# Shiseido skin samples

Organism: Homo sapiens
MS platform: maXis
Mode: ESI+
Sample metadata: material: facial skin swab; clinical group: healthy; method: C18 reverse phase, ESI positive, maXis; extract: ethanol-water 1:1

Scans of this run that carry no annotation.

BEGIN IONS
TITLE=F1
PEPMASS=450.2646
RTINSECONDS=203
80.0568 68
89.0607 371
90.0645 52
95.0508 49
101.0585 43
102.0657 55
117.0872 137
131.0735 76
133.0850 999
133.1083 73
155.0918 44
164.1022 134
177.1106 490
178.1190 58
193.1096 66
199.1239 369
203.1053 42
212.1344 44
233.0714 68
243.1469 66
259.0916 48
272.1667 51
272.9188 70
283.1753 85
284.1731 79
309.1947 52
309.3459 55
318.8710 45
327.2045 173
333.1929 42
371.2475 42
379.9198 46
384.2495 68
409.0635 42
409.1596 43
433.3364 49
END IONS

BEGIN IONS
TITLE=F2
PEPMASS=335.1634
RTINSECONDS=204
89.0590 26
137.0604 21
161.0646 23
172.0684 23
174.0715 78
189.0395 44
193.0645 21
196.0810 76
207.0531 65
218.0952 33
233.0671 166
240.1087 46
249.1159 32
251.0777 120
262.1300 41
277.0899 39
277.1029 45
278.1038 39
315.1482 22
321.1216 51
322.1238 34
333.0598 85
333.1167 22
335.1678 999
END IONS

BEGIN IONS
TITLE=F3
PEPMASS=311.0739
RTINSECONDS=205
92.0474 47
108.0433 275
155.0675 67
156.0097 705
156.0759 999
157.0780 141
173.0580 99
218.0236 191
236.0313 68
245.1010 350
246.1097 41
END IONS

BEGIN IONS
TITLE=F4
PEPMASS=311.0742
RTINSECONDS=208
108.0460 505
109.0474 528
154.0594 436
156.0080 999
156.0704 568
157.0966 534
173.0546 723
183.2111 413
207.8811 597
218.0194 775
223.1382 574
228.2521 149
245.0993 517
246.2401 121
256.9135 419
260.9172 431
275.2005 786
293.9118 431
294.9255 500
298.8891 350
306.3071 161
309.1369 321
END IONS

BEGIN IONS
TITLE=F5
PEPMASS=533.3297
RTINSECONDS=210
89.0593 336
90.0641 123
117.0896 93
133.0851 906
134.0899 84
144.0769 130
166.0893 217
177.1106 723
178.1120 125
188.1012 314
189.0423 94
210.1120 162
221.1418 226
222.1412 114
232.1268 193
233.0709 219
240.1135 141
254.1424 167
261.1332 147
276.1537 91
298.1655 90
320.1792 120
349.1803 96
371.2321 107
392.9258 88
397.2372 85
505.2821 100
513.2755 198
516.3142 189
523.2828 132
524.8245 210
525.3271 127
525.8264 97
527.3066 999
527.8053 316
END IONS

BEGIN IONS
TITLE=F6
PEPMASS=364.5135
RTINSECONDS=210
89.0594 999
90.0641 150
91.0255 141
102.0651 283
107.0755 112
124.0747 132
133.0843 811
146.0965 137
152.0565 119
164.1025 201
166.0881 167
177.1117 701
178.1123 116
183.0769 107
197.1059 101
202.1108 102
207.0520 189
209.1329 112
218.0955 212
221.1401 110
222.1403 117
233.0703 110
240.1102 185
251.0805 193
271.1306 200
271.1549 102
283.1783 383
284.1364 313
327.2008 160
349.2035 109
353.2137 149
END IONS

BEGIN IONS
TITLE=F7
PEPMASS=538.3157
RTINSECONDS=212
87.0463 147
89.0593 330
89.0815 74
117.0907 50
124.0779 126
133.0847 999
134.0870 69
160.1055 64
161.1149 80
164.1055 47
175.0954 87
177.1112 690
178.1103 110
190.1231 56
199.1172 70
217.1151 52
221.1366 228
239.1504 112
243.1501 91
265.1604 197
265.1948 67
283.1765 105
309.1898 100
327.2020 147
328.1978 52
340.3618 52
363.8354 56
371.2246 130
372.2300 49
397.2416 55
437.5362 72
441.2600 124
486.2289 53
498.4859 81
535.2056 55
536.3132 58
END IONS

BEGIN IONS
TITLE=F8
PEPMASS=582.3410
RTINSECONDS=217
89.0582 999
131.0652 239
133.0681 270
133.0855 573
144.0868 177
155.1002 236
161.1167 257
174.0989 223
177.1096 997
221.1385 352
227.1187 257
243.1478 313
245.1340 249
306.0122 223
311.1313 231
323.1618 236
323.1882 236
358.8827 298
371.2327 218
398.8545 182
415.2780 200
423.2479 478
425.4518 226
428.8907 370
429.8806 221
430.8900 216
441.8349 205
459.0995 211
461.8103 262
481.2719 193
485.2826 231
489.9376 216
502.1821 365
534.7592 277
567.1913 236
579.3196 216
END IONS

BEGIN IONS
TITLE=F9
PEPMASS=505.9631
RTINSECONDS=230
89.0593 798
90.0610 63
131.0685 196
133.0857 999
134.0890 108
155.1039 74
168.1052 73
175.0940 125
177.1099 799
192.0719 69
221.1381 523
224.9333 102
243.2651 73
265.1389 86
274.8440 69
278.1494 82
283.1778 84
284.1951 77
302.1175 104
308.1226 67
318.6971 77
328.1953 92
344.1861 60
353.2126 60
355.2604 73
356.8459 92
371.2213 123
387.1400 101
415.2430 64
415.2773 82
427.9738 62
434.7942 87
441.7145 83
451.9512 67
459.2694 150
503.2660 95
END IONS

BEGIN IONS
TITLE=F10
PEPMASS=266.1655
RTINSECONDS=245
115.9645 865
173.1286 607
188.9716 196
223.0900 651
250.9337 731
251.9399 999
END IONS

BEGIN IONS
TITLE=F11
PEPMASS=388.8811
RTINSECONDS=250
207.1079 505
229.0728 660
231.0865 379
243.0931 488
261.1472 390
266.2379 287
282.7012 103
287.1165 568
287.2043 126
302.8692 522
314.8435 241
318.8194 402
329.2135 322
330.3829 396
332.8455 144
334.3535 534
344.9534 413
348.9281 166
350.2138 166
350.8763 431
351.1873 540
353.8779 494
368.8660 316
369.1810 264
370.8799 999
377.0401 270
386.8818 218
387.1456 557
387.2200 953
387.2997 310
END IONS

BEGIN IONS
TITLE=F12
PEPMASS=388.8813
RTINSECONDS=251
147.1100 250
201.0036 180
230.0748 213
237.0791 298
244.0923 196
251.9322 254
267.0892 264
277.1793 234
310.1127 139
314.8393 193
316.8515 284
317.1372 301
319.1079 288
328.2051 315
329.2039 156
329.8507 288
332.8623 244
333.1702 234
334.8543 261
339.8443 227
349.1239 203
349.8701 254
350.8753 237
352.8742 129
360.3718 335
360.4323 244
368.8945 295
369.9963 318
370.8850 999
373.0444 284
379.6540 196
381.2393 281
386.8749 301
387.1397 339
387.1992 383
387.2393 352
END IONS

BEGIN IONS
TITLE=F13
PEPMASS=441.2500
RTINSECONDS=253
93.0383 559
101.0579 719
103.0724 999
112.9897 482
123.0815 648
133.0888 488
147.1021 601
159.0278 339
199.0965 458
201.0860 387
223.1450 333
226.1581 511
232.1400 392
239.1481 553
251.0037 428
265.1679 493
268.1508 488
284.1663 511
343.1741 470
346.3222 571
353.2072 488
370.2550 535
372.2190 737
390.2179 505
398.2946 327
404.0091 327
422.3319 493
425.1758 428
425.8300 618
435.2117 470
437.2382 488
438.2177 493
438.7883 381
438.9705 458
END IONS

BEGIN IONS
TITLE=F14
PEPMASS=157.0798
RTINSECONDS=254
98.9564 175
124.9739 172
157.0817 999
END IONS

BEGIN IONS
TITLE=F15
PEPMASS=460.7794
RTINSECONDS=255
89.0559 443
103.0785 175
104.0783 222
117.0852 231
131.1028 169
133.0849 999
133.1264 214
145.0824 150
147.0808 139
175.0996 233
187.1122 259
195.1145 259
225.0418 195
227.0831 173
244.1585 242
251.0054 160
253.1710 201
256.8930 160
261.1487 235
271.1490 156
308.1550 145
320.8695 214
323.2508 270
323.8879 184
363.3667 280
367.1383 182
368.8817 175
382.8719 195
385.4068 158
412.2116 154
424.2036 160
440.2521 293
442.9682 160
446.3852 139
448.6750 195
END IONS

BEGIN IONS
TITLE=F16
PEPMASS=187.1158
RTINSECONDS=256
135.0827 20
152.9596 7
163.1152 25
170.9646 29
183.8110 9
187.1193 999
END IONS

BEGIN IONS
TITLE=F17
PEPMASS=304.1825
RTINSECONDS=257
87.0419 902
133.9376 263
151.0546 999
165.0556 359
176.1035 762
207.0512 394
209.0661 473
258.1902 517
259.1783 500
282.7508 228
284.0860 438
285.1204 543
293.0938 307
END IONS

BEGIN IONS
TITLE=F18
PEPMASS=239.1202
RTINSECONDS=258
133.0860 180
136.1169 122
165.0136 127
177.1086 190
194.9091 108
195.1307 101
207.1443 112
220.9913 130
223.1223 85
239.1221 999
END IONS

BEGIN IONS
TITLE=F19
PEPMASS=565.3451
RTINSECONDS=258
87.0472 62
89.0573 66
101.0595 71
133.0850 357
151.0914 75
177.1119 242
189.0378 65
215.1320 66
251.0823 100
275.1631 80
277.0920 80
298.1876 119
335.8086 67
337.2126 76
349.1162 89
365.1455 66
380.9790 71
382.1913 64
391.4366 118
397.8548 66
429.3398 93
440.4088 90
448.9770 64
467.9086 75
483.4647 63
489.7034 79
493.2919 74
495.7935 103
499.0594 93
505.2708 64
530.7902 120
538.7828 117
544.6291 75
548.5370 84
552.8989 63
565.3522 999
END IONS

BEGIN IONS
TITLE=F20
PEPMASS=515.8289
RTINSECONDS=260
103.0777 999
117.0920 405
133.0857 649
168.1018 319
175.0926 333
189.0307 302
189.1104 384
191.0584 258
207.0524 261
218.1001 350
221.1318 271
223.9975 354
225.0065 319
242.1049 330
260.9120 436
261.2003 264
265.9421 381
283.1698 292
300.2333 278
315.1658 395
323.8840 367
327.1010 354
349.1889 302
357.8666 440
358.1746 319
368.0821 302
413.7307 395
422.2881 264
451.4948 258
467.2414 436
476.6549 360
476.8134 299
489.4726 319
493.3061 251
507.4822 357
513.6105 254
END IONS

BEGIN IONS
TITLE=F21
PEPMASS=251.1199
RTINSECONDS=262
99.0434 156
99.9959 132
198.9245 154
202.9041 114
202.9512 232
227.9602 111
233.0487 107
234.9498 999
END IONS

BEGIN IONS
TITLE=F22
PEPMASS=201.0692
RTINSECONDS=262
133.0382 262
154.1219 169
175.0030 30
182.9815 119
184.9706 125
185.8812 41
201.0697 999
END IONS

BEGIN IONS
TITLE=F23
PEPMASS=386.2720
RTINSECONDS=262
110.9095 137
136.0809 719
193.0841 539
197.1125 935
249.9422 151
263.0742 273
265.1938 417
268.1670 381
272.2044 388
290.8944 417
291.1017 402
310.3746 553
311.2331 338
332.8676 568
333.0082 568
352.9926 518
355.1101 690
365.2109 604
366.3367 410
367.1687 165
368.1778 101
368.8888 726
370.8707 999
384.1661 273
384.4061 201
END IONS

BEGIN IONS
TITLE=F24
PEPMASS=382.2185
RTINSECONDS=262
117.0913 249
134.0891 281
189.1301 157
202.1142 168
218.9920 109
221.1354 192
240.2303 170
266.8948 146
266.9445 161
267.1048 113
306.2005 164
321.2091 120
327.3927 227
334.8979 238
336.9112 172
338.0106 170
351.9076 183
359.1356 122
359.2552 113
375.2105 188
375.9480 209
380.2432 135
380.2713 257
382.2224 999
END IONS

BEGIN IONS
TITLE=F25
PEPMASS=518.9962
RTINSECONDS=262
146.0093 135
151.0981 164
161.0565 312
177.1131 164
181.0246 135
197.1196 213
207.1040 156
215.1183 183
234.9123 200
265.1672 152
283.1702 154
293.1304 154
314.8463 185
332.1773 124
337.0970 148
339.1857 166
339.3280 213
345.0190 141
355.6739 152
360.2116 173
386.4707 171
395.4801 135
397.2708 124
399.8337 124
429.1035 167
438.1551 166
454.9248 148
478.0388 143
480.4904 154
481.1478 190
491.2880 198
503.9189 209
507.4506 253
507.4907 999
508.0020 120
508.8647 116
END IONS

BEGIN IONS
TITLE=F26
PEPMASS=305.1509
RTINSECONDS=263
89.0602 999
107.0711 763
107.0895 829
210.0435 170
238.2765 349
244.9089 857
251.9110 631
278.1250 707
283.0815 500
285.2654 556
286.1544 622
296.1512 914
END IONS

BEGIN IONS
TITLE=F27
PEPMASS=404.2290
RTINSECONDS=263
103.0768 999
117.0876 334
123.1153 310
131.1095 432
155.0698 441
165.1181 349
167.0593 276
187.1317 267
197.0154 291
200.0924 305
202.1040 480
240.1323 543
242.9057 291
265.9221 562
266.9502 451
279.0903 301
289.1369 296
314.9958 475
328.9181 330
334.8598 364
348.8686 480
351.1918 257
359.2515 325
363.1916 383
369.1558 320
374.9129 393
375.2094 553
381.0951 461
387.2397 301
388.8867 839
401.7238 432
END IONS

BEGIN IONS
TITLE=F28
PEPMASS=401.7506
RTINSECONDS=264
103.0802 583
117.0830 853
117.1072 721
140.0970 805
148.1089 735
159.1149 853
161.1193 624
163.0305 999
165.1083 548
177.1169 423
199.1181 527
200.1971 617
214.9209 728
217.8870 659
243.1110 707
250.1408 701
289.1561 444
305.1244 569
311.1976 687
316.0330 687
329.1874 666
343.2241 472
351.9078 714
357.0092 520
368.8445 631
378.4333 721
399.1929 617
399.2758 590
END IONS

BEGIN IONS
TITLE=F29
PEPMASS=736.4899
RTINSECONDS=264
130.0622 692
133.0847 771
137.0556 613
161.1201 903
167.0682 867
188.0265 561
207.0479 491
210.0836 649
216.9629 701
221.1328 982
235.0863 692
242.2819 815
263.0862 710
283.1661 701
335.1919 762
384.1100 675
393.2125 684
396.4510 684
404.8998 762
417.8291 473
423.8092 894
429.7852 780
454.0886 473
456.0633 780
483.2993 587
487.3044 605
492.1187 482
529.1740 613
552.6465 999
615.2639 631
623.3470 701
658.9955 929
659.8618 675
667.1384 719
733.2586 824
734.4303 815
END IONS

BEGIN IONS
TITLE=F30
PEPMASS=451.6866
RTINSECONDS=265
89.0576 36
129.0545 44
129.0892 35
173.1322 34
186.9921 68
203.1365 43
204.9947 73
214.9833 127
223.0130 42
232.9975 46
242.9765 36
251.0129 64
253.1615 37
261.1458 49
275.0072 81
278.0228 40
283.1769 35
311.0263 52
349.0042 39
367.0149 55
391.0135 65
407.3302 37
409.0232 98
425.4174 36
431.1817 225
431.6873 39
433.1688 46
435.3346 54
440.1842 999
440.4391 44
440.6887 382
441.1875 171
448.7691 107
448.9316 54
449.2591 40
449.7702 84
END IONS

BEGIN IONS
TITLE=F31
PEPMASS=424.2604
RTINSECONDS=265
93.0685 219
103.0751 999
104.0797 230
117.0885 786
133.0869 260
151.0837 163
160.1074 243
180.1092 217
181.0811 195
189.1775 183
191.0774 193
194.1201 198
228.1427 172
231.1376 256
233.0720 193
253.1613 277
268.1460 210
272.8909 189
292.0760 234
295.1000 163
297.1924 335
310.2109 185
327.1948 359
329.8741 210
332.8749 178
347.2243 206
370.2423 163
387.8366 185
422.2301 161
424.2594 204
END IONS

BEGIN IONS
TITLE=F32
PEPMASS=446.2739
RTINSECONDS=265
87.0386 94
87.0778 90
89.0589 276
103.0752 999
117.0903 464
133.0851 404
147.1025 443
156.0751 949
157.0782 155
161.1168 363
177.1141 94
180.1031 96
189.0455 98
198.1301 105
204.1145 131
209.1376 158
210.1135 108
231.1348 107
233.0712 118
239.1514 236
247.0870 124
249.1607 96
283.1736 95
297.2003 102
297.6768 107
373.2183 112
377.2227 111
432.2588 112
440.7455 98
442.3221 102
END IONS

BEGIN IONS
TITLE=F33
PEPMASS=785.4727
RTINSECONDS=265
133.0844 52
135.0813 107
161.0959 130
177.1043 114
262.9844 84
345.6948 99
436.1255 65
453.3398 95
454.3346 62
460.8923 89
477.0496 81
484.6602 90
493.2274 54
501.1513 74
502.0669 51
543.0932 81
543.2396 68
556.0913 95
568.6166 94
576.7852 69
640.3679 80
648.1151 71
661.7489 86
671.0355 68
679.4012 107
700.6774 90
707.1902 80
714.5882 98
718.0217 106
750.6299 108
755.6269 53
765.7117 66
778.3203 62
781.5162 83
781.8526 121
785.4827 999
END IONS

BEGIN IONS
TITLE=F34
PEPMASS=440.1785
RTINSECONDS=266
98.9769 270
103.0718 207
121.0810 221
126.9673 212
147.0961 219
149.1202 270
173.0945 245
175.1448 203
186.9893 231
187.1494 238
189.0043 259
189.1591 205
193.1270 214
204.9996 352
215.1396 454
216.9925 266
221.1311 217
232.9900 475
251.1253 205
271.2045 307
287.0120 384
311.0287 443
325.0072 361
329.1762 312
333.0202 212
349.0007 293
361.1747 245
384.2614 238
407.3244 417
408.3262 238
409.0259 464
427.0361 396
431.1793 999
431.6740 470
432.1875 524
432.3753 240
END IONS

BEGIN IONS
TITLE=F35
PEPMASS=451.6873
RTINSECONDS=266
98.9581 178
133.0845 259
164.0220 255
177.1098 212
189.1819 208
205.0017 289
214.9849 229
221.0762 203
232.9928 270
235.0217 197
243.1502 190
244.9881 212
256.0051 229
259.0187 180
265.0245 210
276.1600 250
287.0024 203
295.1117 212
305.0262 203
329.6662 182
338.2043 193
343.1428 252
355.7383 220
373.0149 208
386.2821 210
398.0415 265
409.0227 300
431.1745 334
440.1860 999
440.6882 274
441.1859 289
441.6915 385
442.1895 441
448.7647 368
449.2556 355
449.3132 205
END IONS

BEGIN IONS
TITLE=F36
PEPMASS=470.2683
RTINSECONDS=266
103.0754 133
104.0748 39
117.0903 75
132.1108 48
133.0824 46
147.1003 53
158.0953 39
161.1155 86
165.0978 70
173.1700 44
177.1111 91
189.0491 41
191.1246 72
199.1165 42
224.1275 57
231.1407 51
253.1687 40
317.2090 45
330.2130 49
333.1857 44
345.1978 40
363.1901 72
373.2234 42
375.8688 44
386.8036 51
405.2007 44
432.8379 49
446.8505 39
450.2137 56
467.2665 80
467.3246 40
467.7685 126
467.7924 105
468.2604 44
468.3032 103
470.2733 999
END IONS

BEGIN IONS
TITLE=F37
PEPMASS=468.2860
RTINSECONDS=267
103.0742 999
103.0916 174
117.0903 666
118.0914 149
131.1055 127
133.0858 484
134.0915 150
147.0986 323
161.1177 153
177.1071 208
180.1057 161
187.1155 216
191.1264 142
198.1270 142
211.1134 152
234.1395 134
267.1810 193
281.2079 129
314.8479 149
321.1304 131
331.1980 166
379.7393 126
384.4034 150
466.3533 130
END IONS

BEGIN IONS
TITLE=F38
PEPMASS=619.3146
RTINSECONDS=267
121.0748 147
133.0825 137
167.1096 161
203.0517 165
205.1373 159
219.1559 190
228.1766 141
229.9830 155
231.1391 192
237.2193 170
260.1312 285
271.1465 165
287.9454 201
296.2248 157
318.1507 136
347.0923 163
366.9792 141
374.8197 151
381.8367 256
413.9646 236
437.2878 155
449.1598 190
457.2740 999
457.3676 157
458.2738 352
459.2514 203
460.2441 141
473.2377 149
474.2431 155
492.2690 159
494.7634 145
496.9401 174
527.9536 209
563.2706 209
575.2839 145
579.9969 145
END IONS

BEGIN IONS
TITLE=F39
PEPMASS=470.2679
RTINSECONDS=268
87.0445 285
89.0436 254
103.0730 999
117.0943 269
133.0889 247
134.0873 244
147.1031 315
156.0427 281
156.0748 220
161.1463 260
162.1187 232
169.0830 272
177.1158 380
205.1443 362
208.1166 288
224.1350 359
228.1632 300
237.1848 244
239.1277 235
253.1561 278
321.9865 300
351.8301 272
359.2073 229
380.3618 244
404.9133 254
422.1619 281
440.3462 303
450.2790 260
450.3306 238
453.1296 269
453.7555 235
454.9111 350
457.6893 235
467.7977 334
468.2713 353
468.3007 309
END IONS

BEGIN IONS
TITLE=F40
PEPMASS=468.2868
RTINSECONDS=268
89.0572 503
103.0717 662
131.1021 242
133.0872 999
137.0698 251
147.1007 503
161.1151 669
173.0929 288
178.1074 275
199.0998 281
202.1188 271
222.1426 506
224.1286 275
225.9697 304
231.1492 509
238.1494 245
244.9117 255
245.1848 258
254.2054 318
265.0974 265
266.1632 331
272.8828 265
281.1924 384
290.1697 374
329.2104 248
332.9628 291
337.1589 321
359.0495 265
367.2533 331
373.2187 304
377.3394 271
392.8309 261
400.3188 258
430.8341 301
452.3394 318
465.5017 364
END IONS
